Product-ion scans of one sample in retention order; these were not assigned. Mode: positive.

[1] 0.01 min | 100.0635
80.0582=4,
82.0738=22,
83.0861=24,
85.0401=100

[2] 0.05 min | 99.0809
81.0704=100,
99.0808=37

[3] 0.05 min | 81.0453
81.0176=13,
81.0452=86,
81.0704=100

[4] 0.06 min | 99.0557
81.0705=100,
99.0557=22

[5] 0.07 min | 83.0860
83.0497=100,
83.0609=15,
83.0861=36

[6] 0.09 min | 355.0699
91.0579=63,
99.0028=5,
285.0101=100,
355.0690=23

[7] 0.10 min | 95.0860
93.0703=13,
95.0859=100

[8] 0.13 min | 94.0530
80.0351=12,
82.0144=100,
91.0003=8

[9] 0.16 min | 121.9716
80.9456=93,
98.9560=23,
116.9664=100

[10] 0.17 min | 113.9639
90.9482=100,
108.9585=5,
113.9639=80

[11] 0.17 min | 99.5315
80.9456=26,
81.0705=25,
81.9455=3,
87.0047=7,
88.0047=100,
97.0099=37

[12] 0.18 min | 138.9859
97.9598=12,
114.9710=4,
115.9702=100,
116.9721=9,
121.0285=12,
121.1012=3,
138.9858=73

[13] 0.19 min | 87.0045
87.0046=100,
87.0446=48,
87.0811=2,
87.0922=8

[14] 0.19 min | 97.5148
86.0071=100,
88.9528=9,
90.9482=32,
95.0120=9

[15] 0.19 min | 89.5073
87.0045=100

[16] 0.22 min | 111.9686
84.0117=4,
88.9528=100,
88.9905=19,
89.0024=83,
91.9516=4,
92.9919=4,
93.8818=4,
98.0076=17,
102.0225=16,
106.8721=4,
106.9632=4,
107.0013=18,
111.9686=61

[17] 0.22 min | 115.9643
88.0762=20,
90.9482=7,
92.9486=64,
93.0371=100,
97.9597=6,
98.0687=4,
113.9636=17,
115.9636=60

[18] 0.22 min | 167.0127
84.9602=100,
102.9707=9,
115.9701=8,
125.9863=8,
138.9861=8,
141.9864=11,
143.9655=5,
143.9754=14,
143.9999=6,
149.0232=13,
149.0959=4

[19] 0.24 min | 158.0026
84.0812=3,
97.0080=29,
102.0916=4,
106.9923=94,
110.0714=4,
111.9687=14,
125.0026=100,
129.9793=3,
158.0030=5

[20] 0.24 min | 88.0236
86.0072=100,
88.0225=71

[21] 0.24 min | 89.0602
87.0046=100

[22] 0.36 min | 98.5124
80.9455=8,
81.0705=4,
87.0046=100,
90.9481=8,
96.0098=5

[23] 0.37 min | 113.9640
86.0606=10,
90.9482=100,
91.0577=6,
97.0118=5,
108.9586=5,
113.9640=71

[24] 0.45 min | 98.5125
80.9456=16,
81.0704=5,
87.0045=100,
90.9481=9,
96.0097=8

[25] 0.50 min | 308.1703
98.9557=3,
116.9663=26,
130.9818=6,
142.9818=4,
171.0129=14,
173.0287=65,
185.0284=6,
187.0443=13,
199.0443=5,
201.0599=5,
209.0649=17,
211.0805=14,
227.0754=17,
229.0911=72,
241.0910=6,
243.1068=29,
251.1118=19,
255.1065=6,
281.1223=7,
283.1379=18,
285.1536=100

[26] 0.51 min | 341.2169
116.9664=16,
130.9818=4,
171.0130=9,
173.0287=39,
185.0285=3,
187.0443=8,
199.0444=4,
201.0602=3,
209.0650=11,
211.0804=9,
227.0756=12,
229.0912=54,
241.0908=4,
243.1068=23,
251.1119=12,
255.1066=4,
281.1226=5,
283.1379=16,
285.1537=100

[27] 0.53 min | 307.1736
114.9709=5,
115.9702=24,
129.9855=6,
141.9857=4,
170.0167=11,
171.0333=5,
172.0324=55,
184.0322=4,
186.0483=11,
198.0480=4,
200.0641=4,
208.0691=13,
210.0844=13,
216.0762=4,
226.0795=16,
227.0959=4,
228.0951=67,
240.0951=5,
242.1108=26,
250.1159=17,
254.1106=6,
262.1164=3,
280.1267=7,
282.1422=19,
283.1570=4,
284.1579=100

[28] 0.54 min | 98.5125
81.0703=5,
87.0046=100,
90.9481=5

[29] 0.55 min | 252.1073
80.9456=4,
98.9558=6,
114.9711=5,
116.9664=96,
130.9819=12,
136.0617=41,
136.0754=6,
142.9816=5,
144.9977=3,
155.0179=5,
171.0130=21,
173.0287=100,
185.0287=6,
187.0443=22,
195.0491=6,
198.0548=4,
199.0442=6,
209.0648=6,
213.0593=3,
216.0663=3,
225.0600=3,
227.0757=19,
229.0912=100

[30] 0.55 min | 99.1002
80.9456=13,
81.0704=98,
87.0045=100,
88.0047=69,
90.9481=15,
96.0097=5,
97.0101=22

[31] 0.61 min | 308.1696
98.9556=5,
116.9663=24,
130.9817=6,
142.9818=3,
171.0129=13,
173.0286=57,
185.0284=5,
187.0442=12,
199.0442=5,
201.0597=4,
209.0650=15,
211.0803=13,
227.0754=17,
229.0911=69,
241.0911=5,
243.1068=28,
251.1118=19,
255.1067=7,
281.1225=6,
283.1378=19,
285.1536=100

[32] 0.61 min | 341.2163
116.9664=16,
130.9817=4,
171.0130=8,
173.0286=39,
185.0284=4,
187.0443=8,
199.0445=4,
209.0650=11,
211.0806=9,
227.0755=12,
229.0912=54,
241.0910=4,
243.1068=22,
251.1118=13,
255.1063=4,
281.1222=5,
283.1380=16,
285.1536=100

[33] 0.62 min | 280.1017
116.9664=23,
120.0446=6,
126.9505=10,
144.9610=100,
196.0649=7,
201.0235=23,
257.0862=7,
257.1220=3

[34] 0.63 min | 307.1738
114.9713=4,
115.9702=24,
129.9856=5,
170.0169=12,
171.0334=6,
172.0325=54,
184.0326=5,
186.0482=11,
194.9432=3,
198.0483=5,
200.0640=4,
208.0691=13,
210.0847=12,
226.0798=16,
227.0959=5,
228.0953=65,
240.0953=5,
242.1109=27,
250.1161=18,
254.1114=6,
280.1270=8,
282.1424=19,
284.1581=100

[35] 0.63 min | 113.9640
90.9482=100,
91.0580=5,
96.0812=3,
108.9586=6,
113.9639=54

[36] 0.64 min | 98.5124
87.0045=100,
90.9480=6,
96.0100=6

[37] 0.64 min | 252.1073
80.9456=5,
98.9559=7,
114.9711=4,
116.9664=86,
130.9818=10,
136.0618=22,
142.9817=4,
155.0178=3,
171.0131=22,
173.0288=95,
185.0286=7,
187.0444=17,
195.0495=6,
199.0444=6,
209.0649=6,
225.0603=3,
227.0756=18,
229.0913=100

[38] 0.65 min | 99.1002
80.9456=16,
81.0704=78,
87.0045=100,
88.0047=79,
90.9481=11,
96.0098=4,
97.0099=21

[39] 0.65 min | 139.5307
88.9529=4,
93.0532=6,
95.0495=3,
98.9758=5,
111.9686=23,
120.0445=4,
121.0480=100,
122.0502=5,
128.0229=4,
129.9790=4

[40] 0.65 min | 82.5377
80.0349=100

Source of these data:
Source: Streptomyces albus
Instrument: Q Exactive
Preparation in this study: Grown on ISP2 agar 6 days; extracted with butanol or methanol; Q Exactive LC-MS/MS.
Time: 6 days
Medium: ISP2 agar
Strain: J1074
Project: Streptomyces albus J1074
MassIVE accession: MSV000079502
